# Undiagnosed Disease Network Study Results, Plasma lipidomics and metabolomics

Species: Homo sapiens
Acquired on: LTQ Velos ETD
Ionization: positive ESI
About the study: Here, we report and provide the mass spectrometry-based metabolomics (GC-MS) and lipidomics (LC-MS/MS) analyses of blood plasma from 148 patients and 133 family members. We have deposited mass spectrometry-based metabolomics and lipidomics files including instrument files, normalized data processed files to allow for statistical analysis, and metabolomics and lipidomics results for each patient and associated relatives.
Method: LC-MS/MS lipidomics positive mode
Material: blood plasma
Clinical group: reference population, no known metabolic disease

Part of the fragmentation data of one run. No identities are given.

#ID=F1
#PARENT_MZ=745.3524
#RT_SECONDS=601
#m/z (Th), Rel. Int.
687.418, 1.00
727.614, 0.35
728.729, 0.15
685.507, 0.12
686.751, 0.10
615.509, 0.03
709.451, 0.02
684.627, 0.02
313.307, 0.02
503.392, 0.02
$$$$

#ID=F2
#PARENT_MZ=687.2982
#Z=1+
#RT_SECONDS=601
#m/z (Th), Rel. Int.
631.237, 1.00
575.174, 0.90
387.150, 0.79
331.087, 0.33
198.993, 0.28
687.299, 0.19
519.111, 0.19
239.048, 0.04
275.025, 0.03
147.117, 0.03
$$$$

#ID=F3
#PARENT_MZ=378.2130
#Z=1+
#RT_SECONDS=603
#m/z (Th), Rel. Int.
360.364, 1.00
361.288, 0.92
99.051, 0.76
157.048, 0.50
115.133, 0.44
113.120, 0.38
97.085, 0.36
318.123, 0.31
343.186, 0.28
159.082, 0.28
$$$$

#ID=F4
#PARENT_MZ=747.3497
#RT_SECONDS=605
#m/z (Th), Rel. Int.
689.382, 1.00
729.712, 0.39
688.437, 0.35
687.433, 0.20
730.690, 0.15
738.437, 0.13
728.806, 0.13
617.435, 0.11
715.738, 0.08
547.408, 0.07
$$$$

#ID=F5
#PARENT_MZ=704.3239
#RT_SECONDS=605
#m/z (Th), Rel. Int.
184.074, 1.00
133.086, 0.44
177.113, 0.18
185.077, 0.09
102.067, 0.08
221.139, 0.05
117.091, 0.04
131.071, 0.03
124.081, 0.03
155.098, 0.02
$$$$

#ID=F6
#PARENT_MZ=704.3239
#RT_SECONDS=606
#m/z (Th), Rel. Int.
687.369, 1.00
695.213, 0.67
686.719, 0.30
696.061, 0.10
184.050, 0.09
569.141, 0.08
685.496, 0.05
651.182, 0.04
644.342, 0.04
643.373, 0.04
$$$$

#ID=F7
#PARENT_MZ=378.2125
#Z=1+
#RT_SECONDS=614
#m/z (Th), Rel. Int.
361.157, 1.00
360.314, 0.70
99.043, 0.54
157.031, 0.46
343.192, 0.41
318.252, 0.35
248.236, 0.33
113.122, 0.30
115.108, 0.26
141.150, 0.24
$$$$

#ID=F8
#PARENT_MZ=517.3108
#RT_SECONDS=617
#m/z (Th), Rel. Int.
499.455, 1.00
500.295, 0.28
467.417, 0.18
482.414, 0.13
459.259, 0.12
457.358, 0.12
498.551, 0.11
481.429, 0.10
485.498, 0.09
429.318, 0.08
$$$$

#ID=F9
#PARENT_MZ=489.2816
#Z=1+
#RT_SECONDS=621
#m/z (Th), Rel. Int.
471.427, 1.00
472.301, 0.46
445.312, 0.35
480.873, 0.32
470.445, 0.25
429.326, 0.23
454.329, 0.12
317.118, 0.12
401.403, 0.11
359.305, 0.10
$$$$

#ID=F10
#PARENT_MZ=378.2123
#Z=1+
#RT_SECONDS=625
#m/z (Th), Rel. Int.
361.141, 1.00
360.254, 0.86
99.124, 0.43
115.124, 0.40
157.055, 0.40
248.169, 0.37
112.986, 0.35
359.328, 0.33
97.056, 0.26
343.181, 0.25
$$$$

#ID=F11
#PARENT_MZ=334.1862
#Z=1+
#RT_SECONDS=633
#m/z (Th), Rel. Int.
317.292, 1.00
316.254, 0.34
299.267, 0.24
171.145, 0.19
115.121, 0.19
113.108, 0.16
169.135, 0.15
157.189, 0.13
99.057, 0.11
271.241, 0.10
$$$$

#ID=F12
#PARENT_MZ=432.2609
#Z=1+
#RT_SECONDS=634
#m/z (Th), Rel. Int.
415.333, 1.00
416.204, 0.60
313.302, 0.36
312.272, 0.18
373.217, 0.13
311.282, 0.11
321.088, 0.10
397.294, 0.09
375.263, 0.07
414.331, 0.06
$$$$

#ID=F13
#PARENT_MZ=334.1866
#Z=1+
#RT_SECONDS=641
#m/z (Th), Rel. Int.
317.196, 1.00
316.219, 0.23
299.202, 0.23
169.176, 0.14
109.119, 0.10
149.077, 0.10
99.114, 0.09
113.141, 0.09
215.190, 0.09
115.075, 0.08
$$$$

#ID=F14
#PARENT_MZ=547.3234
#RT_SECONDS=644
#m/z (Th), Rel. Int.
529.419, 1.00
530.320, 0.38
528.428, 0.37
487.246, 0.15
417.343, 0.13
489.398, 0.09
459.340, 0.08
433.340, 0.06
510.789, 0.06
515.404, 0.06
$$$$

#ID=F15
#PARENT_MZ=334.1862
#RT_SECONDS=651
#m/z (Th), Rel. Int.
317.217, 1.00
316.251, 0.22
299.308, 0.17
101.093, 0.13
109.107, 0.11
97.128, 0.11
169.207, 0.10
115.015, 0.09
278.322, 0.09
99.060, 0.09
$$$$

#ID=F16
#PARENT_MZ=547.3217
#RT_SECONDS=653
#m/z (Th), Rel. Int.
529.554, 1.00
528.630, 0.46
530.405, 0.37
417.317, 0.15
487.369, 0.12
489.429, 0.10
459.252, 0.08
511.467, 0.08
512.380, 0.06
515.497, 0.06
$$$$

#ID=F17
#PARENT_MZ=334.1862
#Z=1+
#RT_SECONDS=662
#m/z (Th), Rel. Int.
317.221, 1.00
316.231, 0.28
97.074, 0.19
171.027, 0.16
101.140, 0.14
113.137, 0.14
115.000, 0.13
149.114, 0.11
169.141, 0.11
99.020, 0.10
$$$$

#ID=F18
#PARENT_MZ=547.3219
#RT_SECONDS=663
#m/z (Th), Rel. Int.
529.479, 1.00
528.533, 0.35
530.384, 0.32
487.254, 0.16
417.230, 0.14
511.514, 0.10
459.392, 0.08
512.385, 0.07
489.346, 0.06
515.557, 0.06
$$$$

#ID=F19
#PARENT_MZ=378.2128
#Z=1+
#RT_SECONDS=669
#m/z (Th), Rel. Int.
361.216, 1.00
360.275, 0.98
99.095, 0.62
157.041, 0.40
113.112, 0.36
343.193, 0.35
97.102, 0.33
101.122, 0.29
123.146, 0.21
318.233, 0.21
$$$$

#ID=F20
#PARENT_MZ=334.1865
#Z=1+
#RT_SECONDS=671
#m/z (Th), Rel. Int.
317.177, 1.00
316.266, 0.47
97.093, 0.28
157.123, 0.25
299.245, 0.25
171.213, 0.24
99.049, 0.21
101.061, 0.20
215.149, 0.19
113.019, 0.18
$$$$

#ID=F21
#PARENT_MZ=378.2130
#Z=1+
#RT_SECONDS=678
#m/z (Th), Rel. Int.
360.275, 1.00
361.220, 0.88
157.084, 0.36
99.005, 0.32
248.222, 0.27
115.085, 0.26
359.237, 0.26
113.011, 0.24
141.149, 0.22
343.276, 0.22
$$$$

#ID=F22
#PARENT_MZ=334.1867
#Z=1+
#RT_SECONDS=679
#m/z (Th), Rel. Int.
317.260, 1.00
316.262, 0.37
169.173, 0.27
101.007, 0.24
299.145, 0.21
171.148, 0.20
157.152, 0.20
215.162, 0.20
109.149, 0.17
99.129, 0.17
$$$$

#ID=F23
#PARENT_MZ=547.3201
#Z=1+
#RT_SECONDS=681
#m/z (Th), Rel. Int.
109.102, 1.00
528.516, 0.96
123.117, 0.85
97.065, 0.74
489.431, 0.73
95.086, 0.71
267.123, 0.65
123.042, 0.64
123.081, 0.61
113.060, 0.60
$$$$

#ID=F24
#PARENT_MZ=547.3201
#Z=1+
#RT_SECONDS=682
#m/z (Th), Rel. Int.
529.464, 1.00
528.550, 0.41
489.323, 0.24
530.331, 0.22
487.288, 0.21
417.263, 0.13
459.357, 0.12
515.361, 0.11
512.365, 0.09
511.402, 0.09
$$$$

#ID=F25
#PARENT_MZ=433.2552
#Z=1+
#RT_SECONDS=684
#m/z (Th), Rel. Int.
415.327, 1.00
416.302, 0.82
313.302, 0.20
373.219, 0.16
312.344, 0.15
397.315, 0.14
375.239, 0.11
320.952, 0.10
387.302, 0.10
311.302, 0.10
$$$$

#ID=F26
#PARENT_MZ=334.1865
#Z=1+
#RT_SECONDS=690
#m/z (Th), Rel. Int.
317.262, 1.00
316.216, 0.61
101.045, 0.30
169.165, 0.26
112.999, 0.24
115.083, 0.20
99.049, 0.20
157.035, 0.18
167.190, 0.17
171.110, 0.17
$$$$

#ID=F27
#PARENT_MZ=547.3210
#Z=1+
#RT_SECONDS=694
#m/z (Th), Rel. Int.
529.498, 1.00
528.551, 0.41
530.497, 0.32
487.359, 0.18
489.323, 0.13
417.278, 0.12
511.595, 0.09
512.411, 0.09
459.392, 0.07
503.382, 0.07
$$$$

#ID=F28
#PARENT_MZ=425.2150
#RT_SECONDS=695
#m/z (Th), Rel. Int.
365.205, 1.00
407.286, 0.92
295.116, 0.48
384.211, 0.31
337.135, 0.29
406.362, 0.22
123.136, 0.18
351.137, 0.17
251.078, 0.16
237.144, 0.16
$$$$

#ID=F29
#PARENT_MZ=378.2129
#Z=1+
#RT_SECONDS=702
#m/z (Th), Rel. Int.
360.165, 1.00
361.142, 0.76
99.056, 0.36
157.109, 0.35
97.124, 0.34
248.099, 0.28
343.178, 0.26
123.070, 0.23
101.111, 0.20
113.114, 0.19
$$$$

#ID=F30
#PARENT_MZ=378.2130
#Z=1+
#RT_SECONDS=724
#m/z (Th), Rel. Int.
361.269, 1.00
360.272, 0.59
157.084, 0.45
113.103, 0.31
97.097, 0.30
115.125, 0.26
248.213, 0.24
359.352, 0.23
343.002, 0.22
141.094, 0.20
$$$$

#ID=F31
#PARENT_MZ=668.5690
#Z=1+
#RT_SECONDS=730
#m/z (Th), Rel. Int.
511.364, 1.00
371.206, 0.58
651.524, 0.28
273.232, 0.13
221.151, 0.11
177.145, 0.10
283.300, 0.08
311.270, 0.06
650.396, 0.06
265.140, 0.05
$$$$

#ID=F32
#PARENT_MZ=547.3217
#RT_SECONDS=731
#m/z (Th), Rel. Int.
529.467, 1.00
530.368, 0.34
528.560, 0.31
487.174, 0.14
417.319, 0.12
511.412, 0.10
489.191, 0.09
503.164, 0.07
459.474, 0.07
512.366, 0.06
$$$$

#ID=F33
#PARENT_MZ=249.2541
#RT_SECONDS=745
#m/z (Th), Rel. Int.
132.163, 1.00
231.161, 0.27
191.140, 0.05
203.231, 0.04
189.084, 0.04
207.220, 0.04
213.252, 0.02
187.243, 0.02
175.186, 0.02
193.173, 0.02
$$$$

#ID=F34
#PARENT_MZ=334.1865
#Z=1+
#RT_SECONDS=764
#m/z (Th), Rel. Int.
317.278, 1.00
316.355, 0.55
169.105, 0.29
101.103, 0.27
299.227, 0.26
97.130, 0.23
215.148, 0.22
113.032, 0.18
167.149, 0.17
115.141, 0.16
$$$$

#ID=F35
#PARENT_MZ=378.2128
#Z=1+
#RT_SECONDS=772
#m/z (Th), Rel. Int.
361.255, 1.00
360.293, 0.91
157.096, 0.50
115.103, 0.42
97.094, 0.41
359.377, 0.33
113.040, 0.31
141.167, 0.27
248.180, 0.27
123.104, 0.27
$$$$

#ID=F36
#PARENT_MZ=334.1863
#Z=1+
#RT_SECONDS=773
#m/z (Th), Rel. Int.
317.202, 1.00
316.213, 0.57
299.201, 0.35
171.209, 0.30
157.114, 0.28
97.086, 0.28
215.154, 0.26
112.995, 0.25
101.114, 0.23
109.052, 0.21
$$$$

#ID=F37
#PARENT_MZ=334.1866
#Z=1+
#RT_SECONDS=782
#m/z (Th), Rel. Int.
317.265, 1.00
316.212, 0.81
299.262, 0.45
97.099, 0.39
169.131, 0.35
99.061, 0.31
171.124, 0.24
215.255, 0.22
123.157, 0.17
113.050, 0.16
$$$$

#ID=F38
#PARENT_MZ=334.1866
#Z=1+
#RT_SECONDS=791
#m/z (Th), Rel. Int.
317.217, 1.00
316.237, 0.63
171.102, 0.29
101.140, 0.26
169.020, 0.26
97.044, 0.20
113.109, 0.20
299.183, 0.19
115.158, 0.17
157.013, 0.17
$$$$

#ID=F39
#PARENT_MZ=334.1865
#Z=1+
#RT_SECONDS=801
#m/z (Th), Rel. Int.
317.143, 1.00
316.239, 0.64
169.135, 0.29
97.123, 0.24
171.222, 0.23
167.149, 0.21
215.224, 0.20
115.040, 0.20
299.114, 0.19
113.066, 0.18
$$$$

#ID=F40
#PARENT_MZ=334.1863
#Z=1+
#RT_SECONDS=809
#m/z (Th), Rel. Int.
317.172, 1.00
316.248, 0.48
97.097, 0.34
169.157, 0.32
113.056, 0.31
123.160, 0.23
109.080, 0.22
115.115, 0.21
101.112, 0.21
157.075, 0.19
$$$$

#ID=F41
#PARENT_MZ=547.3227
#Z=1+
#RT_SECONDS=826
#m/z (Th), Rel. Int.
529.500, 1.00
530.383, 0.52
528.636, 0.40
487.264, 0.17
417.302, 0.17
489.219, 0.11
511.300, 0.09
512.250, 0.09
503.369, 0.08
459.391, 0.06
$$$$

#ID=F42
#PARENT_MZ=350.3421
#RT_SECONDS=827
#m/z (Th), Rel. Int.
218.160, 1.00
171.125, 0.90
332.277, 0.36
86.100, 0.30
333.202, 0.22
315.234, 0.09
182.213, 0.06
292.364, 0.05
144.142, 0.05
266.324, 0.05
$$$$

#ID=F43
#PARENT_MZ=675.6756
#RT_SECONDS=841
#m/z (Th), Rel. Int.
184.074, 1.00
185.077, 0.29
186.078, 0.13
125.000, 0.01
104.107, 0.01
$$$$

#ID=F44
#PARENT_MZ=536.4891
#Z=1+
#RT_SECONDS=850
#m/z (Th), Rel. Int.
239.149, 1.00
133.086, 0.97
177.112, 0.22
195.123, 0.13
151.097, 0.10
109.101, 0.05
379.306, 0.04
95.085, 0.04
121.101, 0.03
97.101, 0.03
$$$$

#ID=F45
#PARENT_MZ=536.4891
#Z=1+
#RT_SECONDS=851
#m/z (Th), Rel. Int.
379.286, 1.00
519.299, 0.48
239.134, 0.44
133.021, 0.05
273.186, 0.04
503.137, 0.03
177.079, 0.02
221.079, 0.02
517.714, 0.02
476.106, 0.02
$$$$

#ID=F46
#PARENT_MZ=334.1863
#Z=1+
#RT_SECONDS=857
#m/z (Th), Rel. Int.
317.150, 1.00
316.185, 0.37
299.233, 0.28
149.036, 0.25
171.109, 0.22
113.102, 0.22
111.070, 0.21
157.020, 0.19
169.080, 0.19
115.151, 0.18
$$$$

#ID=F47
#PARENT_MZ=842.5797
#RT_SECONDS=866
#m/z (Th), Rel. Int.
783.638, 1.00
807.660, 0.34
782.692, 0.32
825.649, 0.28
184.121, 0.20
282.301, 0.18
737.619, 0.17
598.409, 0.16
824.818, 0.15
641.988, 0.15
$$$$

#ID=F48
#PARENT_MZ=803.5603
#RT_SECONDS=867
#m/z (Th), Rel. Int.
219.175, 1.00
220.178, 0.76
184.074, 0.46
221.181, 0.17
185.076, 0.03
469.038, 0.02
234.902, 0.02
137.058, 0.02
309.074, 0.02
440.377, 0.02
$$$$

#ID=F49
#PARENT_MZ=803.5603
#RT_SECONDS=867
#m/z (Th), Rel. Int.
219.116, 1.00
220.126, 0.77
786.535, 0.37
221.156, 0.17
785.760, 0.15
730.465, 0.09
785.032, 0.06
729.665, 0.05
203.187, 0.05
413.208, 0.05
$$$$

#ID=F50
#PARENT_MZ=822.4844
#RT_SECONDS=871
#m/z (Th), Rel. Int.
604.334, 1.00
804.693, 0.21
386.114, 0.13
763.546, 0.12
803.717, 0.09
762.559, 0.08
184.088, 0.08
692.458, 0.08
734.546, 0.06
787.601, 0.06
$$$$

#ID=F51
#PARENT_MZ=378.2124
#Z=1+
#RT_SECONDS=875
#m/z (Th), Rel. Int.
361.252, 1.00
360.281, 0.91
99.127, 0.72
157.068, 0.53
113.113, 0.46
343.236, 0.41
115.054, 0.36
97.096, 0.34
318.078, 0.29
101.059, 0.28
$$$$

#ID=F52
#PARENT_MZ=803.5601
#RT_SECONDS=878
#m/z (Th), Rel. Int.
184.074, 1.00
219.175, 0.34
220.178, 0.31
185.077, 0.08
624.430, 0.07
221.181, 0.05
413.265, 0.04
672.864, 0.03
559.739, 0.03
656.229, 0.02
$$$$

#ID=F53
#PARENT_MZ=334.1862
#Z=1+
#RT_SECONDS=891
#m/z (Th), Rel. Int.
317.252, 1.00
316.233, 0.43
97.067, 0.27
101.124, 0.22
171.116, 0.18
169.165, 0.16
299.135, 0.16
99.126, 0.16
157.139, 0.15
113.118, 0.15
$$$$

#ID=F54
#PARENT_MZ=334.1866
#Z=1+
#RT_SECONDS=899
#m/z (Th), Rel. Int.
317.202, 1.00
316.228, 0.52
101.089, 0.31
115.138, 0.24
141.124, 0.21
215.073, 0.20
113.146, 0.19
97.086, 0.18
299.146, 0.17
169.105, 0.16
$$$$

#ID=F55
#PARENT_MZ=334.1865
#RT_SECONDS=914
#m/z (Th), Rel. Int.
317.120, 1.00
316.154, 0.71
215.013, 0.30
156.969, 0.27
97.070, 0.23
101.072, 0.23
113.067, 0.22
169.093, 0.21
99.110, 0.19
148.990, 0.19
$$$$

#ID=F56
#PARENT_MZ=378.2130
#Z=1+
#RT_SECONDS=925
#m/z (Th), Rel. Int.
361.170, 1.00
360.304, 0.86
99.070, 0.58
157.184, 0.56
115.069, 0.37
123.148, 0.37
359.387, 0.35
113.121, 0.34
97.061, 0.32
318.323, 0.32
$$$$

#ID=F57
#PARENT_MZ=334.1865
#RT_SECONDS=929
#m/z (Th), Rel. Int.
317.227, 1.00
101.113, 0.30
169.091, 0.29
299.208, 0.26
171.172, 0.20
113.154, 0.20
99.111, 0.20
215.146, 0.19
157.015, 0.15
149.177, 0.15
$$$$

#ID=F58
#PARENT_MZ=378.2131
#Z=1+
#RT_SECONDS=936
#m/z (Th), Rel. Int.
360.339, 1.00
361.218, 0.70
99.064, 0.60
343.237, 0.37
115.102, 0.34
97.123, 0.32
157.017, 0.30
113.139, 0.30
318.125, 0.25
123.166, 0.25
$$$$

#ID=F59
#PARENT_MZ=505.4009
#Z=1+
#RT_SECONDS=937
#m/z (Th), Rel. Int.
487.387, 1.00
505.404, 0.55
488.411, 0.43
445.204, 0.28
447.246, 0.25
486.661, 0.16
496.565, 0.14
417.301, 0.13
469.496, 0.13
470.277, 0.11
$$$$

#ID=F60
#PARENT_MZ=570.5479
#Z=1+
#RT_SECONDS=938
#m/z (Th), Rel. Int.
570.554, 1.00
272.287, 0.62
553.423, 0.40
225.194, 0.30
254.291, 0.13
328.331, 0.08
552.513, 0.08
496.536, 0.07
311.316, 0.07
135.039, 0.06
$$$$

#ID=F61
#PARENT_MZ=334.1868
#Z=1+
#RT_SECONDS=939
#m/z (Th), Rel. Int.
317.202, 1.00
316.251, 0.59
215.201, 0.33
169.128, 0.30
157.147, 0.28
113.148, 0.28
99.078, 0.27
101.040, 0.27
109.054, 0.22
171.157, 0.22
$$$$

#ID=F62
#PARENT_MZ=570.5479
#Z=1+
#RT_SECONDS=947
#m/z (Th), Rel. Int.
272.316, 1.00
225.199, 0.48
514.329, 0.33
553.476, 0.32
254.316, 0.22
496.573, 0.17
328.316, 0.15
135.089, 0.10
271.313, 0.08
552.666, 0.07
$$$$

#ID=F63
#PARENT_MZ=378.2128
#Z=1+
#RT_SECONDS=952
#m/z (Th), Rel. Int.
360.323, 1.00
361.286, 0.92
99.051, 0.50
115.074, 0.41
141.060, 0.35
97.079, 0.34
248.250, 0.31
157.141, 0.29
123.127, 0.26
343.071, 0.24
$$$$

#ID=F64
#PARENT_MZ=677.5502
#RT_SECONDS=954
#m/z (Th), Rel. Int.
184.074, 1.00
185.077, 0.26
186.078, 0.10
125.000, 0.02
$$$$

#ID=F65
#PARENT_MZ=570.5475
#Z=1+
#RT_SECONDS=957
#m/z (Th), Rel. Int.
272.315, 1.00
225.219, 0.43
254.303, 0.20
553.469, 0.14
328.345, 0.14
496.571, 0.12
135.076, 0.09
552.371, 0.04
137.106, 0.04
158.198, 0.04
$$$$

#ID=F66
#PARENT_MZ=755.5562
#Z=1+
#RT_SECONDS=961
#m/z (Th), Rel. Int.
570.573, 1.00
184.059, 0.24
697.563, 0.11
571.181, 0.03
185.028, 0.02
696.537, 0.02
$$$$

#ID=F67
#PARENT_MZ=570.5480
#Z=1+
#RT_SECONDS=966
#m/z (Th), Rel. Int.
272.322, 1.00
225.210, 0.49
496.571, 0.13
328.342, 0.13
135.086, 0.09
149.149, 0.06
137.138, 0.06
553.494, 0.05
121.085, 0.05
123.123, 0.05
$$$$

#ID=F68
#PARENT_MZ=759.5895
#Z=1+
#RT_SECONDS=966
#m/z (Th), Rel. Int.
184.074, 1.00
149.045, 0.16
281.052, 0.14
299.061, 0.12
416.037, 0.11
185.077, 0.10
123.042, 0.09
195.100, 0.08
300.064, 0.08
341.019, 0.08
$$$$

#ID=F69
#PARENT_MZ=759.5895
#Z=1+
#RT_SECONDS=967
#m/z (Th), Rel. Int.
699.544, 1.00
280.970, 0.99
504.157, 0.99
742.609, 0.82
741.607, 0.77
503.305, 0.64
629.413, 0.53
429.267, 0.53
700.560, 0.49
701.522, 0.48
$$$$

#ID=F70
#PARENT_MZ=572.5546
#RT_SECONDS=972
#m/z (Th), Rel. Int.
273.334, 1.00
272.338, 0.91
225.259, 0.49
226.235, 0.36
497.590, 0.20
254.311, 0.19
255.319, 0.19
329.366, 0.15
135.140, 0.11
328.390, 0.10
$$$$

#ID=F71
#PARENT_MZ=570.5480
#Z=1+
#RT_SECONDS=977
#m/z (Th), Rel. Int.
272.285, 1.00
225.210, 0.50
553.406, 0.27
254.252, 0.21
328.336, 0.15
496.540, 0.14
271.338, 0.11
311.276, 0.10
135.131, 0.08
552.567, 0.07
$$$$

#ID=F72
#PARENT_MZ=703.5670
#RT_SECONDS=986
#m/z (Th), Rel. Int.
184.038, 1.00
185.020, 0.25
685.592, 0.11
186.055, 0.08
684.648, 0.07
671.532, 0.01
$$$$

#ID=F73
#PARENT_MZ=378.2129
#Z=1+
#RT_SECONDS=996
#m/z (Th), Rel. Int.
361.298, 1.00
360.296, 0.97
99.095, 0.52
157.064, 0.37
343.263, 0.34
359.427, 0.30
318.280, 0.25
115.124, 0.21
123.044, 0.18
97.116, 0.18
$$$$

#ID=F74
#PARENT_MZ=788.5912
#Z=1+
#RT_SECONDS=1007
#m/z (Th), Rel. Int.
184.074, 1.00
502.330, 0.15
185.078, 0.04
133.086, 0.04
444.220, 0.03
125.000, 0.03
267.249, 0.03
577.515, 0.03
141.116, 0.02
649.018, 0.02
$$$$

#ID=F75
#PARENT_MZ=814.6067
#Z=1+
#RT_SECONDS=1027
#m/z (Th), Rel. Int.
631.470, 1.00
146.982, 0.37
609.489, 0.20
184.074, 0.17
755.463, 0.14
513.239, 0.04
427.222, 0.02
814.607, 0.02
$$$$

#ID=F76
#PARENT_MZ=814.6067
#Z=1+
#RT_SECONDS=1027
#m/z (Th), Rel. Int.
755.538, 1.00
756.616, 0.53
631.512, 0.13
796.756, 0.01
$$$$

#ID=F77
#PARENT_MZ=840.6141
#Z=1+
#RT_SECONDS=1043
#m/z (Th), Rel. Int.
782.615, 1.00
802.653, 0.77
781.579, 0.60
780.549, 0.21
627.691, 0.21
803.667, 0.18
184.055, 0.17
603.536, 0.16
657.584, 0.09
655.687, 0.09
$$$$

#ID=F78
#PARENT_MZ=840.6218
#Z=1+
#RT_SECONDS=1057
#m/z (Th), Rel. Int.
782.655, 1.00
655.687, 0.36
781.597, 0.26
654.732, 0.08
657.652, 0.05
502.259, 0.04
653.739, 0.03
780.926, 0.03
783.300, 0.02
804.714, 0.02
$$$$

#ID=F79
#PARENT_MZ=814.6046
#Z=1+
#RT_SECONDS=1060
#m/z (Th), Rel. Int.
629.551, 1.00
628.592, 0.21
627.610, 0.12
673.557, 0.11
756.596, 0.05
755.511, 0.04
754.573, 0.03
502.340, 0.02
672.699, 0.02
796.700, 0.01
$$$$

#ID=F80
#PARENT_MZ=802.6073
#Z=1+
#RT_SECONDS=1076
#m/z (Th), Rel. Int.
184.074, 1.00
619.467, 0.54
444.220, 0.50
146.982, 0.35
618.524, 0.20
682.449, 0.19
445.223, 0.11
503.295, 0.10
683.451, 0.10
652.438, 0.09
$$$$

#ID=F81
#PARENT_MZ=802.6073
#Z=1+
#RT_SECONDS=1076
#m/z (Th), Rel. Int.
744.656, 1.00
743.592, 0.63
742.566, 0.29
619.557, 0.08
503.379, 0.06
184.018, 0.05
682.541, 0.04
444.299, 0.03
784.756, 0.03
783.697, 0.03
$$$$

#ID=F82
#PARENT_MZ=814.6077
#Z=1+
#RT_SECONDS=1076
#m/z (Th), Rel. Int.
184.074, 1.00
629.547, 0.18
673.522, 0.16
342.310, 0.09
341.305, 0.06
343.311, 0.05
95.085, 0.04
628.543, 0.04
93.070, 0.03
119.086, 0.03
$$$$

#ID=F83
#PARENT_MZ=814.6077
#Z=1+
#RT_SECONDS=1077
#m/z (Th), Rel. Int.
629.573, 1.00
756.576, 0.90
673.540, 0.37
628.560, 0.19
627.551, 0.12
755.559, 0.08
183.992, 0.04
754.549, 0.03
796.584, 0.02
797.578, 0.02
$$$$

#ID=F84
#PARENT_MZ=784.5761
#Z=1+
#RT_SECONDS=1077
#m/z (Th), Rel. Int.
184.025, 1.00
724.542, 0.20
185.051, 0.15
725.521, 0.14
723.546, 0.02
186.051, 0.02
$$$$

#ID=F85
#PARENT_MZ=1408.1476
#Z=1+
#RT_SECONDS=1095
#m/z (Th), Rel. Int.
704.576, 1.00
703.672, 0.85
887.656, 0.74
886.705, 0.54
705.531, 0.19
888.628, 0.18
718.625, 0.04
717.601, 0.03
686.610, 0.03
685.631, 0.03
$$$$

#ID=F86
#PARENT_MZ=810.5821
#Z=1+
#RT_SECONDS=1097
#m/z (Th), Rel. Int.
184.074, 1.00
185.077, 0.31
186.078, 0.23
125.000, 0.04
187.081, 0.04
$$$$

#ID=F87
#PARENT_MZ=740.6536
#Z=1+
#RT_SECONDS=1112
#m/z (Th), Rel. Int.
184.064, 1.00
185.068, 0.25
722.754, 0.15
711.049, 0.08
186.064, 0.08
681.592, 0.04
721.751, 0.03
599.658, 0.02
$$$$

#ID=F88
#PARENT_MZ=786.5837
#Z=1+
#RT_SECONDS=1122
#m/z (Th), Rel. Int.
184.074, 1.00
185.077, 0.40
186.078, 0.39
187.082, 0.08
125.000, 0.04
645.484, 0.02
127.004, 0.01
188.083, 0.01
$$$$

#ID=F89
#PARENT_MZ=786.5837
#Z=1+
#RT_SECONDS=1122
#m/z (Th), Rel. Int.
184.069, 1.00
185.060, 0.41
186.056, 0.30
743.491, 0.08
645.572, 0.07
187.124, 0.05
498.396, 0.02
497.410, 0.01
$$$$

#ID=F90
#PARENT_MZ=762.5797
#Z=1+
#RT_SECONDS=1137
#m/z (Th), Rel. Int.
184.074, 1.00
186.078, 0.45
185.077, 0.44
187.082, 0.09
125.000, 0.04
127.004, 0.01
188.084, 0.01
$$$$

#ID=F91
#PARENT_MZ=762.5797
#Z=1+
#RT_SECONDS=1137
#m/z (Th), Rel. Int.
184.062, 1.00
186.043, 0.49
185.062, 0.47
187.059, 0.09
499.445, 0.02
$$$$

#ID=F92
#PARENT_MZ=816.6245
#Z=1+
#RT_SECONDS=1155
#m/z (Th), Rel. Int.
184.049, 1.00
631.670, 0.56
675.357, 0.53
758.724, 0.25
757.585, 0.22
550.443, 0.14
502.449, 0.07
773.547, 0.07
504.426, 0.06
505.455, 0.06
$$$$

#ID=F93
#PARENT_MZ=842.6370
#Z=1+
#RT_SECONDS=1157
#m/z (Th), Rel. Int.
659.502, 1.00
146.982, 0.33
184.074, 0.26
637.521, 0.15
783.493, 0.13
513.243, 0.04
260.788, 0.01
224.965, 0.01
644.072, 0.01
754.553, 0.01
$$$$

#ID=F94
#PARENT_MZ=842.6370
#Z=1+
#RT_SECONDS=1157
#m/z (Th), Rel. Int.
783.598, 1.00
784.682, 0.17
659.590, 0.11
657.659, 0.03
184.184, 0.01
$$$$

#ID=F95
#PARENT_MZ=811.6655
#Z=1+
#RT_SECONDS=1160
#m/z (Th), Rel. Int.
184.056, 1.00
753.667, 0.87
185.043, 0.25
186.020, 0.12
751.524, 0.07
752.574, 0.05
669.579, 0.03
781.313, 0.02
670.657, 0.02
526.367, 0.02
$$$$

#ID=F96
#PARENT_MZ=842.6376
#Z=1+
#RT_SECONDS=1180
#m/z (Th), Rel. Int.
784.606, 1.00
783.586, 0.45
657.587, 0.12
184.127, 0.08
782.658, 0.08
700.801, 0.03
463.390, 0.02
701.596, 0.02
785.233, 0.02
462.445, 0.02
$$$$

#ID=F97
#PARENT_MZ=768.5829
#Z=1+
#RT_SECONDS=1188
#m/z (Th), Rel. Int.
184.065, 1.00
185.031, 0.17
709.539, 0.15
527.359, 0.07
186.049, 0.04
585.617, 0.04
528.405, 0.03
708.692, 0.03
526.343, 0.03
627.640, 0.02
$$$$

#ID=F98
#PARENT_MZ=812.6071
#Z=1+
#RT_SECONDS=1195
#m/z (Th), Rel. Int.
184.072, 1.00
185.021, 0.17
752.508, 0.12
753.529, 0.05
769.444, 0.02
186.012, 0.02
523.343, 0.01
751.598, 0.01
522.425, 0.01
$$$$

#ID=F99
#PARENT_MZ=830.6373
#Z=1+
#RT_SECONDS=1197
#m/z (Th), Rel. Int.
647.562, 1.00
184.074, 0.28
771.556, 0.25
146.982, 0.23
647.431, 0.13
646.551, 0.11
185.078, 0.04
625.519, 0.03
162.956, 0.03
731.482, 0.03
$$$$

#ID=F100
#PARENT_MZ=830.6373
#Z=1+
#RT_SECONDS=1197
#m/z (Th), Rel. Int.
771.628, 1.00
772.660, 0.19
647.572, 0.13
770.789, 0.10
794.564, 0.04
790.634, 0.03
707.644, 0.02
504.496, 0.02
812.518, 0.02
688.791, 0.02
$$$$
